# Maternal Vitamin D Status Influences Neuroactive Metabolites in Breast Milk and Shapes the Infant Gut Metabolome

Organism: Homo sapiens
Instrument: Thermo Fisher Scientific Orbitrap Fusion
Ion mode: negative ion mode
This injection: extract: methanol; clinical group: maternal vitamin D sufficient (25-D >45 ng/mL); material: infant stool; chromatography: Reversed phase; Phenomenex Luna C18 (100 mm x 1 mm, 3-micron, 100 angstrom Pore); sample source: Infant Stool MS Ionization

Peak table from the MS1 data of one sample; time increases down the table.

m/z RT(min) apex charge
362.9586 28.79 2.4e4 -
362.9827 28.83 2.7e4 -
144.9234 28.88 1.2e5 -
202.0712 28.88 1.9e4 -
617.4816 28.91 5.0e4 -
362.9819 28.91 3.5e4 -
318.9684 28.91 2.5e4 -
318.9904 28.91 2.5e4 -
176.8433 28.95 2.7e4 -
362.9555 28.96 3.7e4 -
202.0714 28.97 2.0e4 -
418.9732 28.97 3.0e4 -
576.9556 28.98 5.2e4 1
362.9556 29.00 3.1e4 -
362.9829 29.01 3.7e4 -
202.0713 29.02 2.4e4 -
116.9284 29.03 1.2e5 -
362.9560 29.06 4.5e4 -
112.9855 29.08 3.1e4 -
116.9285 29.09 1.2e5 -
100.9335 29.11 1.0e5 -
202.0715 29.14 2.0e4 -
318.9905 29.15 2.0e4 -
134.8946 29.18 6.1e4 -
318.9686 29.21 3.7e4 -
509.3620 29.21 2.6e4 -
362.9558 29.22 4.9e4 -
202.0718 29.24 1.9e4 -
176.8433 29.25 6.7e4 -
116.9285 29.26 1.2e5 -
318.9901 29.26 2.7e4 -
136.8916 29.26 1.0e5 -
318.9686 29.26 2.4e4 -
519.3908 29.30 1.2e5 1
429.2132 29.30 9.1e4 1
176.8433 29.30 6.5e4 -
178.8429 29.30 6.3e4 -
132.9234 29.30 5.7e4 -
576.9557 29.30 5.7e4 -
362.9824 29.30 4.3e4 -
178.8404 29.30 4.2e4 -
194.9058 29.30 3.6e4 -
112.9855 29.30 3.0e4 -
344.9786 29.30 2.7e4 -
585.5279 29.30 2.5e4 1
144.0666 29.30 2.0e4 -
145.9235 29.30 1.9e4 -
375.2932 29.31 1.1e5 1
353.1634 29.31 7.7e4 1
255.2330 29.31 5.3e4 1
180.8401 29.31 4.4e4 -
135.8947 29.31 3.9e4 -
299.2590 29.31 3.1e4 1
325.1839 29.31 2.7e4 1
318.9905 29.31 2.4e4 -
473.2825 29.31 1.9e4 -
100.9335 29.33 1.2e5 -
136.8916 29.33 9.7e4 -
117.0192 29.33 3.2e4 -
112.9855 29.33 2.8e4 -
101.9336 29.33 1.9e4 1
132.9234 29.34 5.2e4 -
116.9285 29.40 1.2e5 -
100.9335 29.40 1.2e5 -
362.9845 29.40 3.5e4 -
318.9691 29.42 2.7e4 -
115.9206 29.43 1.0e5 -
100.9335 29.45 1.1e5 -
362.9566 29.46 4.7e4 -
112.9855 29.46 3.1e4 -
117.0192 29.46 2.9e4 -
115.9207 29.47 1.1e5 -
318.9907 29.50 3.8e4 -
362.9824 29.54 4.7e4 -
100.9335 29.57 1.1e5 -
132.9234 29.57 5.3e4 -
176.8433 29.60 5.4e4 -
101.9336 29.60 2.2e4 -
318.9683 29.61 2.9e4 -
115.9207 29.62 9.7e4 -
576.9556 29.63 7.5e4 -
136.8916 29.63 5.1e4 -
429.2132 29.63 4.7e4 1
509.3618 29.63 2.4e4 -
375.2931 29.63 1.9e4 -
116.9208 29.63 1.9e4 -
132.9234 29.68 4.3e4 -
617.4817 29.69 8.1e4 1
362.9831 29.69 5.0e4 -
519.3908 29.69 4.0e4 1
318.9906 29.69 3.4e4 -
362.9554 29.70 5.5e4 -
136.8919 29.70 4.6e4 -
318.9684 29.70 3.3e4 -
176.8433 29.70 4.6e4 -
100.9335 29.74 1.1e5 -
117.0192 29.74 5.3e4 -
576.9557 29.79 8.6e4 1
362.9559 29.79 6.9e4 -
132.9234 29.79 5.6e4 -
318.9685 29.79 4.9e4 -
318.9905 29.79 3.2e4 -
362.9852 29.82 4.4e4 -
318.9922 29.82 2.6e4 -
362.9883 29.82 2.5e4 -
136.8919 29.82 4.3e4 -
318.9684 29.87 4.2e4 -
318.9903 29.87 2.8e4 -
202.0718 29.89 1.8e4 -
100.9336 29.90 7.9e4 -
362.9583 29.91 5.1e4 -
134.8946 29.92 1.2e5 -
362.9813 29.92 5.1e4 -
100.9335 29.92 1.1e5 -
158.0823 29.92 4.6e4 -
117.0192 29.92 3.9e4 -
362.9561 29.97 5.7e4 -
100.9335 29.99 1.0e5 -
116.9284 30.03 8.1e4 -
134.8946 30.04 1.2e5 -
576.9556 30.04 8.7e4 1
362.9557 30.04 6.5e4 -
362.9827 30.04 5.7e4 -
318.9906 30.04 3.5e4 -
618.4842 30.05 3.1e4 -
318.9698 30.06 3.2e4 -
100.9335 30.08 1.0e5 -
318.9685 30.09 2.9e4 -
202.0707 30.10 1.9e4 -
132.9234 30.12 4.6e4 -
100.9335 30.14 1.1e5 -
362.9828 30.14 5.5e4 -
117.0192 30.14 4.2e4 -
112.9855 30.14 3.4e4 -
362.9586 30.14 5.0e4 -
134.8946 30.15 6.5e4 -
115.9207 30.16 1.2e5 -
362.9833 30.17 5.4e4 -
318.9906 30.18 3.9e4 -
318.9685 30.18 3.8e4 -
369.1733 30.18 2.0e4 -
325.1839 30.18 1.9e4 -
116.9284 30.24 1.2e5 -
318.9704 30.24 3.3e4 -
362.9827 30.28 6.4e4 -
362.9809 30.30 3.7e4 -
134.8946 30.31 5.1e4 -
617.4817 30.31 5.1e4 -
296.9777 30.31 4.8e4 -
519.3907 30.31 2.5e4 -
100.9335 30.31 6.7e4 -
116.9285 30.33 1.1e5 -
362.9558 30.33 7.1e4 -
202.0709 30.34 2.3e4 -
100.9335 30.36 1.0e5 -
362.9827 30.36 6.0e4 -
117.0192 30.40 4.8e4 -
112.9855 30.40 4.0e4 -
100.9335 30.44 1.1e5 -
362.9557 30.44 6.7e4 1
132.9234 30.44 4.4e4 -
408.9747 30.44 2.0e4 -
115.9206 30.47 1.2e5 -
576.9557 30.47 6.4e4 -
369.1733 30.47 2.4e4 -
136.8916 30.47 1.9e4 -
318.9903 30.48 3.2e4 -
100.9335 30.49 1.0e5 -
112.9855 30.49 3.3e4 -
202.0712 30.49 1.9e4 -
115.9206 30.52 1.1e5 -
362.9823 30.54 4.5e4 -
202.0714 30.54 2.1e4 -
115.9206 30.58 1.1e5 -
362.9566 30.58 5.7e4 -
318.9905 30.58 3.3e4 -
100.9335 30.58 6.2e4 -
134.8946 30.60 4.3e4 -
318.9915 30.60 3.8e4 -
116.9284 30.61 1.2e5 -
100.9335 30.61 8.0e4 -
362.9561 30.63 5.9e4 -
362.9586 30.64 4.4e4 -
202.0709 30.64 1.9e4 -
618.4841 30.68 2.4e4 -
362.9830 30.69 6.9e4 -
132.9234 30.69 5.2e4 -
117.0192 30.69 4.5e4 -
112.9855 30.69 3.9e4 -
318.9909 30.69 3.1e4 -
144.0666 30.69 2.3e4 -
100.9335 30.71 4.6e4 -
202.0843 30.71 2.0e4 -
115.9206 30.72 9.5e4 -
202.0715 30.72 2.0e4 -
202.0852 30.78 1.8e4 -
362.9826 30.79 5.8e4 -
115.9206 30.79 1.2e5 -
144.9234 30.79 8.6e4 -
100.9335 30.79 7.7e4 -
318.9684 30.82 3.8e4 -
202.0714 30.82 1.9e4 -
362.9828 30.85 5.3e4 -
144.9234 30.86 1.2e5 -
115.9206 30.86 1.2e5 -
100.9335 30.86 1.0e5 -
362.9571 30.86 6.1e4 -
158.0823 30.86 3.8e4 -
117.0192 30.86 3.2e4 -
408.9748 30.86 2.1e4 -
476.9626 30.86 1.8e4 -
144.0666 30.86 1.8e4 -
116.9284 30.87 1.2e5 -
576.9557 30.87 9.6e4 -
362.9554 30.87 6.5e4 -
116.9285 30.90 1.1e5 -
117.0192 30.90 4.0e4 -
101.9337 30.90 2.0e4 -
318.9907 30.92 3.7e4 -
318.9689 30.92 3.6e4 -
364.9168 30.93 2.1e4 -
361.0372 30.93 2.0e4 -
362.9836 30.99 5.5e4 -
202.0716 30.99 2.2e4 -
100.9335 31.04 9.5e4 -
101.9336 31.04 1.8e4 1
362.9558 31.05 5.6e4 -
100.9336 31.05 8.0e4 -
318.9690 31.06 2.9e4 -
144.9234 31.08 1.1e5 -
318.9907 31.10 3.3e4 -
116.9285 31.16 1.0e5 -
362.9554 31.16 6.6e4 -
318.9687 31.16 4.9e4 -
362.9825 31.16 4.7e4 -
100.9336 31.18 9.5e4 -
144.9234 31.20 1.2e5 -
100.9335 31.20 1.1e5 -
112.9855 31.20 3.1e4 -
101.9337 31.20 2.1e4 -
408.9748 31.20 1.8e4 -
362.9560 31.20 7.4e4 -
617.4816 31.22 5.9e4 -
318.9910 31.22 4.0e4 -
202.0715 31.24 1.8e4 -
115.9207 31.24 1.2e5 -
117.0192 31.26 3.2e4 -
112.9855 31.26 2.5e4 -
116.9284 31.27 1.1e5 -
115.9206 31.27 1.1e5 -
362.9824 31.27 7.2e4 -
318.9907 31.28 4.3e4 -
202.0839 31.28 2.4e4 -
100.9335 31.29 8.6e4 -
362.9874 31.29 2.9e4 -
318.9938 31.29 1.8e4 -
395.1892 31.30 2.2e4 1
115.9207 31.33 9.1e4 -
362.9833 31.34 5.5e4 -
202.0715 31.37 2.0e4 -
144.9234 31.38 8.1e4 -
100.9335 31.38 6.3e4 -
362.9557 31.39 5.8e4 -
318.9684 31.39 3.4e4 -
100.9335 31.42 9.9e4 -
115.9206 31.42 9.3e4 -
202.0713 31.43 2.1e4 -
116.9284 31.44 8.2e4 -
116.9284 31.49 1.1e5 -
144.9234 31.50 1.1e5 -
100.9335 31.50 1.0e5 -
362.9585 31.50 6.0e4 -
362.9827 31.50 4.8e4 -
318.9688 31.50 3.4e4 -
115.9206 31.51 1.2e5 -
117.0192 31.53 4.5e4 -
202.0715 31.55 2.1e4 -
318.9683 31.57 4.3e4 -
318.9897 31.57 3.5e4 -
362.9799 31.61 3.7e4 -
144.9234 31.62 1.2e5 -
100.9335 31.62 1.0e5 -
362.9827 31.62 6.3e4 -
115.9207 31.67 9.7e4 -
134.8946 31.67 4.9e4 -
362.9857 31.67 4.4e4 -
318.9684 31.67 4.2e4 -
318.9905 31.67 3.6e4 -
178.8430 31.67 2.9e4 -
100.9335 31.68 1.0e5 -
362.9559 31.68 6.8e4 1
132.9234 31.68 4.8e4 -
112.9855 31.68 2.9e4 -
115.9206 31.69 1.2e5 -
576.9557 31.69 8.2e4 -
117.0192 31.69 3.5e4 -
158.0823 31.69 3.1e4 -
418.9731 31.69 2.0e4 -
318.9914 31.70 3.0e4 -
115.9207 31.79 1.2e5 -
132.9234 31.79 4.7e4 -
318.9686 31.79 3.2e4 -
117.0192 31.80 4.2e4 -
408.9748 31.80 2.1e4 -
101.9336 31.80 2.0e4 -
202.0714 31.81 2.0e4 -
158.0823 31.81 3.5e4 1
144.0666 31.81 2.2e4 -
318.9907 31.82 2.8e4 -
144.9235 31.83 1.2e5 1
318.9910 31.89 3.1e4 -
202.0715 31.89 2.1e4 -
100.9336 31.91 7.4e4 -
117.0192 31.92 4.3e4 -
176.8433 31.93 5.1e4 -
115.9206 31.94 1.2e5 -
132.9234 31.96 4.3e4 -
134.8946 31.99 9.1e4 -
318.9683 32.00 3.1e4 -
100.9335 32.01 1.3e5 -
362.9556 32.01 6.2e4 -
116.9284 32.02 1.2e5 -
362.9827 32.02 5.7e4 -
117.0192 32.02 3.2e4 -
112.9855 32.02 2.7e4 -
145.9235 32.02 1.9e4 1
176.8433 32.02 6.4e4 -
178.8429 32.02 5.7e4 -
429.2132 32.02 4.4e4 -
136.8916 32.02 4.1e4 -
180.8401 32.02 3.7e4 -
100.9335 32.05 9.1e4 -
116.9284 32.08 1.2e5 -
100.9335 32.08 1.1e5 -
115.9207 32.08 1.1e5 -
178.8404 32.08 3.5e4 -
375.2932 32.08 1.8e4 -
617.4817 32.09 9.5e4 1
362.9582 32.09 4.4e4 -
519.3908 32.09 4.0e4 1
381.1947 32.09 3.0e4 -
318.9903 32.10 3.9e4 -
318.9687 32.10 3.5e4 -
318.9908 32.12 2.2e4 -
362.9556 32.13 6.9e4 -
117.0192 32.15 5.5e4 -
177.0405 32.15 1.8e4 -
100.9335 32.19 1.1e5 -
202.0716 32.23 1.8e4 -
362.9556 32.23 7.1e4 -
362.9586 32.23 6.0e4 -
318.9682 32.23 4.3e4 -
318.9906 32.23 3.2e4 -
318.9706 32.23 3.1e4 -
116.9284 32.30 1.2e5 -
362.9821 32.30 5.6e4 -
318.9907 32.30 3.1e4 -
112.9855 32.31 3.4e4 -
117.0192 32.32 6.0e4 -
100.9335 32.35 1.2e5 -
318.9687 32.36 2.7e4 -
134.8946 32.38 6.5e4 -
117.0192 32.38 3.1e4 -
362.9829 32.39 4.7e4 -
362.9800 32.39 3.2e4 -
618.4841 32.44 3.4e4 -
318.9906 32.44 3.2e4 -
318.9687 32.44 2.9e4 -
100.9335 32.45 1.0e5 -
176.8433 32.47 3.6e4 -
362.9558 32.50 6.0e4 -
117.0192 32.50 5.7e4 -
344.9786 32.50 2.5e4 -
144.0666 32.50 2.3e4 -
116.9286 32.51 9.5e4 -
100.9335 32.52 1.3e5 -
101.9336 32.52 1.8e4 -
362.9556 32.53 6.2e4 -
100.9335 32.57 1.2e5 -
462.9632 32.57 1.2e5 -
576.9557 32.57 1.0e5 1
158.0823 32.57 4.7e4 1
112.9855 32.57 3.9e4 -
455.2472 32.57 2.5e4 -
418.9732 32.57 2.0e4 -
115.9207 32.59 1.2e5 -
177.0405 32.61 1.9e4 -
101.9337 32.63 2.0e4 -
100.9335 32.67 1.0e5 -
132.9234 32.69 5.4e4 -
362.9825 32.69 5.0e4 -
318.9682 32.69 4.3e4 -
318.9703 32.69 3.2e4 -
618.4842 32.69 3.1e4 1
117.9286 32.69 1.8e4 -
362.9556 32.69 7.0e4 -
325.1840 32.69 1.9e4 -
202.0716 32.72 1.9e4 -
115.9207 32.74 1.0e5 -
134.8949 32.75 3.4e4 -
